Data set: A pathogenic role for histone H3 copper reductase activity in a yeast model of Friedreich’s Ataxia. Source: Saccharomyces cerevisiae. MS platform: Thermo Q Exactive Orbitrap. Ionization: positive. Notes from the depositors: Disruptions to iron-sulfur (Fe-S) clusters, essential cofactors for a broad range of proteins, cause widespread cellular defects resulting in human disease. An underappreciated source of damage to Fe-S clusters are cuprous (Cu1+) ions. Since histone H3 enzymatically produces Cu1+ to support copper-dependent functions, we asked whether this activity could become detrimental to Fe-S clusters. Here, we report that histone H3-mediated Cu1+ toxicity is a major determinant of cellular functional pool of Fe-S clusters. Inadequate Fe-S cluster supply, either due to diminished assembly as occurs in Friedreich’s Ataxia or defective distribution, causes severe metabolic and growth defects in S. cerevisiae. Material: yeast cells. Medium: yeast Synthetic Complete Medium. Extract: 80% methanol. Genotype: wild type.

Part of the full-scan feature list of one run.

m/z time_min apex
900.5452 16.09 6.6e4
376.9825 16.09 6.3e4
232.9364 16.09 6.3e4
870.5778 16.09 5.9e4
596.1794 16.09 5.8e4
338.8149 16.09 5.3e4
119.9249 16.09 5.1e4
351.0988 16.09 4.8e4
138.8762 16.09 4.3e4
627.6770 16.14 1.0e6
642.6967 16.14 9.9e5
514.6996 16.14 9.4e5
938.5689 16.14 8.7e5
708.6550 16.14 8.6e5
658.6772 16.14 8.5e5
372.7513 16.14 8.1e5
657.6779 16.14 7.5e5
758.6331 16.14 7.2e5
814.5677 16.14 7.1e5
380.7829 16.14 7.1e5
714.6114 16.14 6.8e5
914.5242 16.14 6.8e5
626.6778 16.14 6.7e5
727.6330 16.14 6.6e5
757.6340 16.14 6.2e5
707.6556 16.14 6.1e5
480.7395 16.14 6.0e5
318.7828 16.14 5.9e5
808.6116 16.14 5.8e5
680.6524 16.14 5.6e5
607.6997 16.14 5.2e5
880.5655 16.14 5.2e5
608.6989 16.14 5.2e5
858.5897 16.14 5.0e5
452.6987 16.14 4.9e5
842.6095 16.14 4.9e5
780.6088 16.14 4.7e5
70.9662 16.14 4.7e5
442.7833 16.14 4.4e5
726.6337 16.14 4.4e5
807.6123 16.14 4.1e5
646.6550 16.14 3.9e5
827.5897 16.14 3.7e5
580.6963 16.14 3.6e5
94.9546 16.14 3.2e5
645.6556 16.14 3.2e5
826.5902 16.14 3.0e5
695.6339 16.14 3.0e5
94.9207 16.14 2.7e5
454.6966 16.14 2.7e5
857.5905 16.14 2.7e5
526.7215 16.14 2.6e5
527.7209 16.14 2.6e5
652.6115 16.14 2.6e5
558.7209 16.14 2.5e5
788.6342 16.14 2.5e5
94.9332 16.14 2.5e5
927.5461 16.14 2.5e5
980.5212 16.14 2.5e5
131.1290 16.14 2.4e5
779.6122 16.14 2.4e5
689.6771 16.14 2.4e5
545.6991 16.14 2.3e5
942.5661 16.14 2.3e5
907.5684 16.14 2.3e5
796.5889 16.14 2.3e5
846.5680 16.14 2.2e5
926.5472 16.14 2.2e5
896.5457 16.14 2.1e5
98.9262 16.14 2.0e5
852.5233 16.14 2.0e5
75.1835 16.14 2.0e5
889.5901 16.14 2.0e5
554.6536 16.14 2.0e5
71.1882 16.14 2.0e5
795.5900 16.14 1.9e5
818.5647 16.14 1.8e5
854.5218 16.14 1.8e5
82.0723 16.14 1.8e5
178.9004 16.14 1.7e5
745.6116 16.14 1.7e5
508.6629 16.14 1.7e5
709.1570 16.14 1.7e5
765.5884 16.14 1.6e5
718.6078 16.14 1.5e5
678.1567 16.14 1.5e5
140.0817 16.14 1.5e5
178.8668 16.14 1.4e5
759.1344 16.14 1.3e5
618.6522 16.14 1.3e5
954.4780 16.14 1.3e5
758.1354 16.14 1.3e5
708.1571 16.14 1.3e5
946.5228 16.14 1.3e5
952.4789 16.14 1.2e5
754.5647 16.14 1.2e5
592.6069 16.14 1.2e5
659.1789 16.14 1.2e5
728.1344 16.14 1.2e5
628.1782 16.14 1.2e5
564.6775 16.14 1.2e5
496.7210 16.14 1.1e5
157.1082 16.14 1.1e5
94.9340 16.14 1.1e5
878.0687 16.14 1.1e5
395.4102 16.14 1.1e5
665.6324 16.14 1.0e5
565.6764 16.14 1.0e5
86.2896 16.14 1.0e5
844.6092 16.14 1.0e5
682.6510 16.14 9.9e4
103.9302 16.14 9.8e4
882.5632 16.14 9.7e4
945.5239 16.14 9.4e4
865.5454 16.14 9.3e4
664.6326 16.14 9.0e4
518.6958 16.14 8.4e4
97.3958 16.14 8.2e4
82.2943 16.14 8.1e4
819.6030 16.14 7.6e4
808.1136 16.14 7.6e4
777.1129 16.14 7.4e4
782.6073 16.14 7.3e4
86.5116 16.14 7.1e4
93.4005 16.14 7.1e4
764.5890 16.14 6.3e4
242.8717 16.14 5.2e4
97.6177 16.14 5.1e4
223.1663 16.14 4.8e4
176.8647 16.19 3.4e5
696.6326 16.19 3.3e5
546.6987 16.19 2.7e5
688.6778 16.19 2.6e5
94.9191 16.19 2.5e5
94.9326 16.19 2.4e5
958.5468 16.19 2.4e5
178.8650 16.19 2.0e5
176.8911 16.19 1.9e5
94.9048 16.19 1.8e5
176.8570 16.19 1.8e5
180.8770 16.19 1.6e5
590.6090 16.19 1.5e5
654.6094 16.19 1.5e5
845.5674 16.19 1.3e5
495.7217 16.19 1.2e5
156.0589 16.19 1.2e5
510.6611 16.19 1.1e5
176.8876 16.19 1.0e5
276.7779 16.19 9.6e4
609.2005 16.19 8.4e4
666.6322 16.19 8.1e4
232.8804 16.19 7.7e4
828.0905 16.19 7.3e4
577.2011 16.19 7.1e4
856.5190 16.19 7.1e4
138.9372 16.19 6.8e4
338.8993 16.19 6.6e4
608.2011 16.19 6.2e4
280.8337 16.19 5.9e4
638.7543 16.19 5.8e4
376.7033 16.19 5.4e4
96.9176 16.19 5.4e4
142.9156 16.19 5.3e4
232.8008 16.19 5.0e4
176.8477 16.24 6.7e5
176.8848 16.24 4.2e5
176.8537 16.24 1.5e5
178.8451 16.24 1.4e5
176.8431 16.30 2.8e5
176.8937 16.30 2.0e5
176.9111 16.30 1.2e5
176.9049 16.30 1.2e5
94.9212 16.30 1.2e5
94.9372 16.30 7.9e4
178.8402 16.30 6.4e4
149.0822 16.30 5.9e4
94.9435 16.30 5.1e4
277.0944 16.30 4.6e4
167.0927 16.30 3.4e4
198.7105 16.35 4.5e4
250.8432 16.35 3.8e4
194.8767 16.35 3.8e4
138.9021 16.35 3.3e4
213.0746 16.35 3.2e4
421.1728 16.40 8.2e4
245.9786 16.40 3.4e4
288.0063 16.45 1.9e5
243.9803 16.45 1.8e5
198.9225 16.45 1.2e5
432.2373 16.45 2.9e4
254.8647 16.45 2.5e4
267.1069 16.45 2.3e4
152.9200 16.51 3.3e4
232.0401 16.56 5.0e4
172.9194 16.56 2.7e4
250.0373 16.56 2.2e4
250.0624 16.56 1.8e4
169.0972 16.56 1.6e4
80.0500 16.56 1.1e4
252.0484 16.62 2.5e5
251.0542 16.62 2.3e5
250.0946 16.62 2.1e4
173.1284 16.68 4.4e4
103.0870 16.68 1.4e4
195.1215 16.68 1.3e4
309.1373 16.68 1.2e4
141.1133 16.73 1.4e4
157.0738 16.73 1.3e4
156.0767 16.85 9.0e5
415.2106 16.85 1.2e4
397.2707 16.85 1.2e4
312.8075 16.85 1.1e4
438.7500 16.85 1.1e4
149.1171 16.85 1.1e4
118.0864 16.91 3.3e5
176.1222 16.91 8.7e4
212.1262 16.91 8.2e4
133.0971 16.91 4.6e4
110.0716 16.91 3.6e4
606.7521 16.91 1.9e4
644.7081 16.91 1.7e4
382.7955 16.91 1.6e4
444.7958 16.91 1.5e4
356.8033 16.91 1.5e4
338.8059 16.91 1.3e4
282.8391 16.97 4.8e4
316.8149 16.97 1.6e4
136.0426 16.97 1.1e4
148.0796 17.03 1.1e4
174.8959 17.08 4.5e4
407.1700 17.08 1.7e4
100.0397 17.08 1.3e4
306.8837 17.08 1.1e4
200.8939 17.14 8.5e4
212.0532 17.14 4.6e4
196.8780 17.14 4.3e4
218.8911 17.14 3.5e4
344.8394 17.14 2.7e4
124.0587 17.14 2.5e4
238.8909 17.14 2.1e4
237.1958 17.14 2.0e4
202.8916 17.14 1.2e4
234.8336 17.14 1.2e4
175.1441 17.14 1.2e4
384.0023 17.14 1.2e4
250.0939 17.14 1.1e4
284.8373 17.14 1.1e4
250.8965 17.14 1.1e4
212.1309 17.20 9.8e4
212.0147 17.20 8.2e4
276.1954 17.20 8.0e4
212.1789 17.20 6.1e4
257.1492 17.20 5.2e4
146.9802 17.20 3.3e4
176.1162 17.20 2.1e4
274.8582 17.20 1.9e4
194.0325 17.20 1.6e4
199.1076 17.20 1.4e4
212.0604 17.32 1.1e5
272.0326 17.37 4.3e4
234.8696 17.37 3.0e4
212.1156 17.37 2.4e4
258.8841 17.37 1.6e4
371.9889 17.37 1.4e4
244.8833 17.37 1.1e4
144.9274 17.43 1.9e5
147.0763 17.43 1.8e5
212.1760 17.43 6.9e4
137.9802 17.43 3.0e4
212.0093 17.43 2.6e4
156.9453 17.43 2.6e4
136.9461 17.43 2.3e4
266.8654 17.43 2.1e4
228.0065 17.43 1.8e4
211.9572 17.43 1.2e4
308.0906 17.50 2.8e5
212.0750 17.50 4.4e4
461.1383 17.50 4.2e4
300.8409 17.50 1.4e4
310.0863 17.50 1.4e4
277.1989 17.50 1.3e4
368.0284 17.50 1.2e4
185.0921 17.50 1.2e4
160.0426 17.50 1.1e4
175.1268 17.50 1.1e4
212.0123 17.55 7.3e4
212.1362 17.55 5.7e4
119.0898 17.55 1.8e4
104.0709 17.61 4.1e5
157.0800 17.61 6.3e4
212.1792 17.61 4.3e4
153.9577 17.61 2.7e4
234.9225 17.61 1.3e4
112.0508 17.61 1.1e4
370.0094 17.61 1.1e4
146.9255 17.66 1.5e4
158.0925 17.66 1.3e4
184.9200 17.72 3.5e4
202.9178 17.72 2.8e4
180.9040 17.78 2.8e4
158.9219 17.84 3.9e4
212.1283 17.90 1.2e5
251.0693 17.90 7.2e4
386.2061 17.90 4.6e4
212.0634 17.96 9.3e4
209.0689 17.96 7.4e4
171.1377 17.96 1.1e4
212.0539 18.01 6.4e4
309.0942 18.07 3.0e4
212.1155 18.07 2.9e4
303.7525 18.07 1.3e4
222.9171 18.07 1.3e4
212.0722 18.13 3.3e4
219.9293 18.13 1.9e4
289.9337 18.13 1.4e4
242.9101 18.13 1.1e4
312.8997 18.13 1.1e4
118.0864 18.18 3.0e5
218.8957 18.18 2.5e4
189.1788 18.18 1.5e4
89.0714 18.18 1.1e4
178.9028 18.24 2.3e4
212.0537 18.36 5.4e4
212.0501 18.47 4.6e4
112.0872 18.53 3.1e5
188.1756 18.53 1.3e5
358.1999 18.53 2.4e4
120.0657 18.58 1.9e5
212.0144 18.58 8.8e4
330.0725 18.58 3.1e4
142.9480 18.81 3.1e4
92.0711 18.81 2.0e4
118.0864 18.87 3.0e5
212.1178 18.87 2.4e4
138.0580 18.87 2.0e4
212.0591 18.92 1.1e5
212.1373 18.98 7.1e4
212.0124 19.09 7.5e4
212.1737 19.09 3.3e4
212.1229 19.09 3.1e4
166.1073 19.09 1.9e4
112.0872 19.20 2.9e5
271.1430 19.32 2.2e5
164.9299 19.32 1.7e4
165.0675 19.49 1.8e4
212.1834 19.49 1.2e4
195.1228 19.49 1.2e4
120.0657 19.54 1.8e5
212.0665 19.60 3.2e4
243.1374 19.60 2.1e4
203.0063 19.60 1.7e4
180.0865 19.60 1.3e4
212.1175 19.66 3.7e4
212.1032 19.71 1.0e5
212.1392 19.71 4.2e4
285.1476 19.82 1.4e4
112.0872 19.88 2.8e5
156.9905 19.88 4.8e4
218.9842 19.88 1.6e4
205.1183 19.88 1.1e4
315.1580 19.94 8.0e4
212.0534 19.94 7.4e4
212.1115 19.94 3.3e4
212.0749 19.94 3.2e4
212.0139 19.99 9.0e4
158.9860 19.99 1.9e4
150.0760 19.99 1.3e4
212.1308 20.05 8.3e4
217.9497 20.05 1.3e4
212.1147 20.11 3.8e4
171.0999 20.11 1.3e4
212.1259 20.17 6.4e4
212.0505 20.22 3.7e4
156.0026 20.22 1.3e4
143.0395 20.34 9.1e4
212.0116 20.34 7.3e4
212.1749 20.34 7.1e4
257.1524 20.34 6.2e4
212.0696 20.34 2.8e4
254.0633 20.34 1.1e4
180.0443 20.39 6.6e4
382.2000 20.39 3.0e4
212.0750 20.39 2.6e4
212.1482 20.39 1.3e4
332.0532 20.39 1.2e4
126.0914 20.39 1.2e4
212.1283 20.44 8.8e4
219.9829 20.44 3.1e4
270.1480 20.44 1.3e4
212.3427 20.44 1.1e4
212.1788 20.50 8.1e4
212.0142 20.50 7.4e4
212.1366 20.50 7.1e4
423.1824 20.50 6.4e4
164.0668 20.67 1.6e5
119.0397 20.67 1.3e5
140.9714 20.67 2.6e4
145.0188 20.67 1.2e4
221.0170 20.67 1.1e4
139.0178 20.72 1.7e5
